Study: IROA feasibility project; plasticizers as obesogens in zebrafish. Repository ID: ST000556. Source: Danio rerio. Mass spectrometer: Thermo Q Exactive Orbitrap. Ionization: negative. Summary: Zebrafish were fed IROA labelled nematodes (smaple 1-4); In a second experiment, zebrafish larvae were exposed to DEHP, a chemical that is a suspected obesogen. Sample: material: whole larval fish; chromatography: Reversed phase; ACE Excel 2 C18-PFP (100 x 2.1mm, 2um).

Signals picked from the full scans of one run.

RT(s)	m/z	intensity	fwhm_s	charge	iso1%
111	115.022	4.3e4	3	-	-
111	461.032	2.5e4	3	-	-
111	419.074	3.4e4	1	-	-
111	302.996	3.4e4	4	-	-
111	653.065	2.7e4	3	-	-
111	256.996	2.4e4	3	-	-
111	439.050	1.6e5	3	-	-
111	324.982	1.5e5	4	-	-
111	433.034	1.4e5	3	-	-
111	523.030	6.2e4	3	-	-
111	455.017	6.1e4	3	-	-
111	411.049	5.3e4	3	-	-
111	348.980	4.3e4	5	-	-
111	296.965	3.8e4	3	-	-
111	439.003	3.2e4	1	-	-
111	135.012	2.6e4	2	-	-
111	337.011	6.2e4	4	-	-
111	224.035	5.5e4	3	-	-
111	631.080	5.4e4	2	-	-
111	827.253	4.6e4	4	-	-
111	416.064	4.5e4	3	-	-
111	340.953	4.5e4	3	-	-
111	637.099	3.6e4	2	-	-
111	195.034	2.6e4	3	-	-
111	287.009	1.3e5	5	-	-
111	111.009	6.9e4	4	-	-
111	330.952	4.1e4	4	-	-
111	308.013	3.5e4	4	-	-
111	152.047	3.4e4	3	-	-
111	173.971	2.6e4	3	-	-
112	89.042	1.3e5	3	-	-
112	254.999	5.9e4	4	-	-
112	330.999	1.1e5	5	-	-
112	100.988	9.0e4	5	-	-
112	420.994	6.9e4	5	-	-
112	241.004	6.2e4	4	-	-
112	529.046	3.5e4	3	-	-
112	193.025	2.7e4	3	-	-
112	258.967	5.5e4	4	-	-
112	222.039	4.9e4	5	-	-
112	392.968	2.9e4	2	-	-
112	301.012	9.4e4	6	-	-
112	196.750	9.0e4	2	-	-
112	92.007	7.1e4	106	-	-
112	436.959	6.2e4	5	-	-
112	442.975	2.8e4	1	-	-
112	302.974	2.7e4	4	-	-
112	118.030	2.2e4	3	-	-
112	293.015	5.0e4	3	-	-
113	328.992	4.0e4	5	-	-
113	234.096	2.4e4	3	-	-
113	242.114	4.8e4	4	-	-
113	185.009	4.3e4	3	-	-
113	238.877	2.3e4	1	-	-
114	300.017	2.3e4	5	-	-
114	174.041	3.8e4	2	-	-
115	298.916	3.7e4	11	-	-
115	162.839	2.5e4	2	-	-
115	160.842	2.2e4	3	-	-
116	89.074	1.5e5	2	-	-
116	238.877	3.1e4	3	-	-
116	121.029	2.5e4	4	-	-
116	116.035	6.8e4	3	-	-
116	88.901	8.7e4	2	-	-
116	310.931	2.7e4	2	-	-
116	173.046	1.4e5	4	1	6
117	136.007	2.9e4	2	-	-
117	144.923	2.7e4	20	-	-
117	247.093	2.1e4	3	-	-
118	173.093	3.3e4	3	-	-
118	137.036	4.9e4	3	-	-
118	139.051	2.1e4	3	-	-
119	232.974	1.0e5	233	-	-
119	136.028	2.1e4	3	-	-
119	89.075	1.5e5	4	-	-
119	181.036	8.3e4	4	1	8
119	204.980	6.9e4	22	-	-
119	247.008	2.2e4	3	-	-
119	88.899	1.4e5	2	-	-
119	137.047	3.6e4	3	-	-
120	203.018	8.3e4	4	-	-
121	89.077	5.9e4	3	-	-
121	256.902	2.2e4	6	-	-
121	161.009	1.3e5	3	-	-
121	231.978	3.0e4	11	-	-
121	115.004	5.3e4	3	-	-
121	530.879	2.3e4	7	-	-
122	118.992	2.2e4	26	-	-
123	340.937	2.9e4	12	-	-
124	89.011	1.1e5	3	-	-
124	219.893	2.1e4	2	-	-
125	88.902	6.5e4	2	-	-
125	198.894	2.8e4	3	-	-
125	144.945	2.2e4	2	-	-
125	344.880	2.2e4	3	-	-
127	184.970	2.8e4	10	-	-
127	211.981	2.3e4	9	-	-
127	310.931	2.1e4	5	-	-
129	88.901	1.5e5	2	-	-
131	130.051	2.5e4	4	-	-
131	330.061	4.4e4	4	-	-
131	198.894	2.1e4	2	-	-
132	147.030	1.6e5	3	1	3
132	302.898	2.2e4	2	-	-
133	272.088	4.4e4	3	-	-
133	194.032	4.7e4	4	-	-
133	103.040	5.7e4	8	-	-
133	198.074	4.1e4	3	-	-
134	230.114	4.8e4	4	-	-
134	260.045	3.6e4	4	-	-
134	160.842	2.3e4	3	-	-
134	130.087	9.5e4	3	-	-
134	238.877	3.1e4	2	-	-
134	103.022	2.9e4	3	-	-
134	88.899	1.6e5	3	-	-
134	143.014	4.1e4	3	-	-
135	88.901	1.2e5	2	-	-
135	189.020	9.7e4	3	-	-
135	233.010	7.9e4	4	-	-
135	76.039	6.4e4	4	-	-
135	204.985	3.8e4	3	-	-
135	123.037	3.1e4	3	-	-
135	120.029	7.5e4	3	-	-
135	222.096	2.3e4	3	-	-
135	211.002	3.6e4	4	-	-
136	162.839	2.3e4	3	-	-
136	323.029	1.1e5	4	1	17
137	374.911	2.3e4	1	-	-
138	268.953	3.3e4	67	-	-
138	88.901	9.0e4	3	-	-
138	222.936	2.8e4	34	-	-
138	196.062	3.7e4	3	-	-
139	226.928	2.1e4	1	-	-
141	88.901	5.7e4	1	-	-
142	330.923	2.1e4	1	-	-
143	246.970	2.2e4	5	-	-
144	198.894	2.1e4	2	-	-
145	89.076	1.1e5	3	-	-
145	88.901	8.6e4	2	-	-
145	88.899	1.2e5	3	-	-
145	89.075	1.4e5	5	-	-
146	310.931	2.3e4	14	-	-
146	219.014	4.5e4	4	-	-
146	241.022	8.2e4	4	-	-
146	150.018	5.0e4	3	-	-
146	297.086	2.9e4	4	-	-
146	308.915	2.1e4	5	-	-
146	280.985	2.1e4	2	-	-
147	263.004	3.1e4	4	-	-
148	246.944	3.6e4	37	-	-
148	88.965	1.7e5	21	-	-
148	184.970	2.7e4	23	-	-
149	180.999	2.2e4	2	-	-
149	420.057	2.1e4	2	-	-
150	208.138	3.3e4	3	-	-
150	118.992	2.4e4	14	-	-
150	89.075	1.1e5	1	-	-
150	140.150	8.1e4	4	-	-
150	330.061	6.8e4	5	-	-
151	270.107	3.0e4	2	-	-
151	117.019	2.6e4	4	-	-
151	88.899	1.3e5	1	-	-
151	89.075	1.6e5	2	-	-
152	119.947	2.1e4	2	-	-
153	89.011	1.3e5	2	-	-
153	204.095	7.8e4	4	-	-
153	88.901	1.6e5	1	-	-
153	198.074	6.5e4	4	-	-
153	260.046	5.3e4	4	-	-
153	266.065	8.0e4	3	-	-
154	346.056	9.4e4	5	1	13
154	221.941	4.2e4	9	-	-
155	89.076	7.5e4	3	-	-
155	238.877	2.5e4	2	-	-
157	88.967	1.3e5	2	-	-
157	160.918	2.0e4	6	-	-
158	374.911	2.3e4	18	-	-
158	88.902	9.9e4	1	-	-
159	219.893	2.4e4	8	-	-
159	136.932	2.2e4	3	-	-
161	144.945	2.1e4	4	-	-
162	100.985	2.4e4	7	-	-
164	89.075	1.6e5	1	-	-
165	88.899	1.7e5	1	-	-
165	173.093	2.6e4	4	-	-
165	88.901	7.1e4	2	-	-
165	89.011	1.0e5	2	-	-
166	334.061	2.5e4	3	-	-
166	111.020	2.8e4	6	-	-
166	311.050	2.7e4	3	-	-
167	88.965	1.6e5	8	-	-
167	279.038	8.3e4	4	-	-
167	281.036	3.1e4	3	-	-
167	121.030	2.8e4	22	-	-
168	78.958	2.4e4	29	-	-
168	310.931	2.2e4	8	-	-
168	100.988	8.0e4	65	-	-
169	88.899	1.6e5	1	-	-
169	346.056	3.6e4	5	-	-
169	219.893	2.3e4	3	-	-
